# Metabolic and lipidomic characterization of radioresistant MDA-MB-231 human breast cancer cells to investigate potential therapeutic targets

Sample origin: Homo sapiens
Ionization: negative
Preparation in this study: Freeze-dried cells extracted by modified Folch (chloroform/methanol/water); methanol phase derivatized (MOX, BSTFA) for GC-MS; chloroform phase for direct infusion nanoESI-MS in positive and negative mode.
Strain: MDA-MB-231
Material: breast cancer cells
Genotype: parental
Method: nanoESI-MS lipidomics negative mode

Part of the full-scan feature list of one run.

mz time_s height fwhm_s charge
565.1 76 1.3e4 12 -
536.0 76 6.5e3 3 -
578.1 76 5.9e3 5 -
536.6 76 6.4e3 1 -
564.4 76 1.0e4 1 -
566.1 76 8.4e3 11 1
534.5 76 6.2e3 3 -
760.0 76 6.7e3 2 -
760.1 76 8.3e3 13 -
787.1 76 6.9e3 10 -
536.0 76 6.6e3 7 -
747.6 76 6.5e3 5 -
564.8 77 8.9e3 3 -
582.9 77 6.3e3 12 -
535.1 77 9.7e3 2 -
594.4 77 9.4e3 2 -
585.9 77 7.2e3 4 -
537.1 77 1.3e4 6 -
786.3 78 9.2e3 1 -
586.4 78 7.8e3 4 -
563.3 78 1.7e4 3 -
785.6 78 9.2e3 3 -
565.2 78 1.2e4 6 -
885.6 78 8.3e3 4 1
584.2 78 8.1e3 5 -
535.0 78 1.0e4 8 -
587.0 79 8.7e3 6 -
564.1 79 1.1e4 6 -
536.5 79 7.3e3 1 -
616.0 79 6.2e3 6 1
584.9 79 1.3e4 9 -
564.3 79 1.0e4 1 -
585.4 79 1.1e4 2 -
786.4 79 1.0e4 2 -
594.2 79 1.0e4 6 -
585.7 79 6.0e3 3 -
536.2 79 6.9e3 7 -
536.1 79 6.8e3 2 -
586.5 79 6.3e3 2 -
611.1 79 6.0e3 5 -
887.6 80 6.1e3 5 -
559.1 80 6.4e3 8 1
562.5 80 1.1e4 4 -
584.4 81 8.8e3 1 -
564.7 81 8.7e3 1 -
885.6 81 8.9e3 4 -
747.6 81 6.8e3 8 -
789.1 81 6.0e3 3 -
566.3 81 7.3e3 2 -
610.9 81 6.1e3 3 -
565.1 81 1.1e4 11 -
786.3 81 1.0e4 13 1
788.3 81 1.0e4 11 1
785.9 81 1.0e4 6 1
760.4 81 9.0e3 17 -
582.5 81 6.0e3 6 -
785.6 81 9.2e3 4 -
786.4 82 1.1e4 5 -
608.3 82 6.1e3 7 -
585.9 82 6.9e3 7 -
561.0 82 7.9e3 7 -
787.5 82 6.3e3 11 -
536.3 82 9.7e3 25 -
587.0 82 7.8e3 5 -
610.4 82 6.0e3 14 -
788.4 83 8.8e3 8 -
562.3 83 1.2e4 3 -
885.6 83 8.9e3 6 1
610.2 83 7.8e3 13 -
566.3 83 7.2e3 5 -
564.8 83 8.7e3 1 -
887.6 83 7.7e3 10 -
787.4 83 6.4e3 1 -
584.2 84 8.9e3 9 -
565.3 84 1.0e4 5 -
863.7 84 6.5e3 6 -
594.2 84 1.0e4 12 -
585.8 84 6.6e3 4 -
563.3 84 1.7e4 2 -
787.2 84 7.1e3 6 -
536.1 84 7.0e3 17 -
586.5 84 7.0e3 4 -
584.8 85 1.2e4 3 -
583.1 85 6.1e3 9 -
559.2 85 6.1e3 3 -
536.0 85 6.2e3 4 -
561.8 85 5.9e3 6 -
785.3 85 5.8e3 3 -
609.0 85 7.5e3 11 -
563.0 85 1.9e4 25 -
788.4 85 8.8e3 6 -
535.1 85 1.1e4 7 -
587.1 85 8.1e3 6 -
586.7 85 7.5e3 3 -
610.2 85 6.3e3 8 -
747.6 86 6.2e3 6 -
562.7 86 1.4e4 1 -
535.2 86 8.8e3 1 -
564.6 86 9.1e3 4 -
560.8 87 7.1e3 5 -
887.7 87 6.3e3 2 1
558.9 87 6.3e3 7 -
537.1 87 1.4e4 12 -
585.9 87 7.0e3 6 -
609.1 87 6.6e3 8 -
760.5 87 6.5e3 3 -
564.2 87 1.1e4 9 -
787.1 87 7.1e3 5 -
785.6 87 6.7e3 2 -
563.3 87 1.6e4 1 -
566.3 87 6.1e3 1 -
535.1 88 9.9e3 4 -
563.9 88 8.3e3 1 -
566.1 88 7.8e3 8 -
885.6 88 8.6e3 4 -
585.0 88 1.2e4 8 -
789.3 88 6.4e3 14 -
586.9 88 8.7e3 12 -
586.1 88 7.8e3 18 -
885.6 89 8.6e3 4 -
608.9 89 6.3e3 2 -
537.2 89 1.1e4 2 -
586.6 89 7.1e3 2 -
564.6 89 8.3e3 1 -
563.7 89 7.7e3 2 -
760.3 89 7.5e3 6 1
786.7 90 8.5e3 8 -
561.1 90 7.7e3 14 -
887.6 90 6.6e3 5 -
585.0 90 1.4e4 6 -
566.1 90 7.2e3 5 -
788.5 90 9.4e3 5 -
786.3 90 1.1e4 7 -
584.6 91 1.0e4 1 -
537.0 91 1.2e4 6 -
586.6 91 6.7e3 1 -
608.3 91 5.8e3 7 -
564.8 91 1.1e4 12 -
587.2 91 7.2e3 2 -
760.1 91 7.7e3 1 -
535.0 92 1.0e4 4 -
562.3 92 6.2e3 1 -
564.3 92 1.1e4 4 -
561.2 92 8.3e3 20 -
785.3 92 6.2e3 6 -
563.4 92 1.7e4 2 -
611.0 92 6.0e3 11 -
534.4 92 5.9e3 2 -
586.6 93 6.9e3 4 -
585.0 93 1.4e4 3 -
535.0 93 9.8e3 8 -
887.7 93 7.9e3 5 -
584.1 93 7.8e3 13 -
760.0 93 7.8e3 4 -
608.6 93 5.9e3 9 -
610.5 93 6.3e3 19 -
584.4 94 1.1e4 7 -
887.8 94 6.1e3 1 -
537.2 94 1.3e4 2 -
562.5 94 1.2e4 3 -
760.4 94 7.9e3 7 -
566.3 94 6.9e3 4 -
608.9 94 6.4e3 7 -
786.2 94 1.1e4 7 -
594.2 94 9.9e3 7 -
586.1 94 7.2e3 8 -
509.0 95 5.9e3 5 -
562.2 95 8.3e3 6 -
887.6 95 6.9e3 2 1
760.8 95 6.1e3 2 -
564.0 95 1.5e4 9 -
537.9 95 1.1e4 1 1
565.8 95 9.2e3 1 -
595.1 95 7.9e3 6 -
587.7 95 6.7e3 5 1
566.9 95 6.3e3 3 -
789.2 95 6.2e3 9 1
563.3 95 1.7e4 1 -
565.0 96 1.2e4 12 -
586.9 96 7.7e3 8 -
563.1 96 1.8e4 10 -
584.7 96 1.2e4 12 -
759.9 97 6.5e3 5 -
566.3 97 6.4e3 1 1
563.8 97 9.5e3 2 -
585.1 97 1.1e4 2 -
616.0 97 5.9e3 10 -
887.7 98 7.1e3 1 -
535.3 98 1.1e4 1 -
786.4 98 1.0e4 5 -
760.4 98 7.8e3 8 1
747.6 98 6.1e3 14 -
785.9 98 1.1e4 8 -
885.6 98 8.9e3 10 1
566.1 98 7.8e3 10 1
610.4 98 6.8e3 16 -
536.5 99 9.2e3 3 -
788.6 99 7.2e3 2 -
536.0 99 7.0e3 9 -
563.3 99 1.5e4 1 -
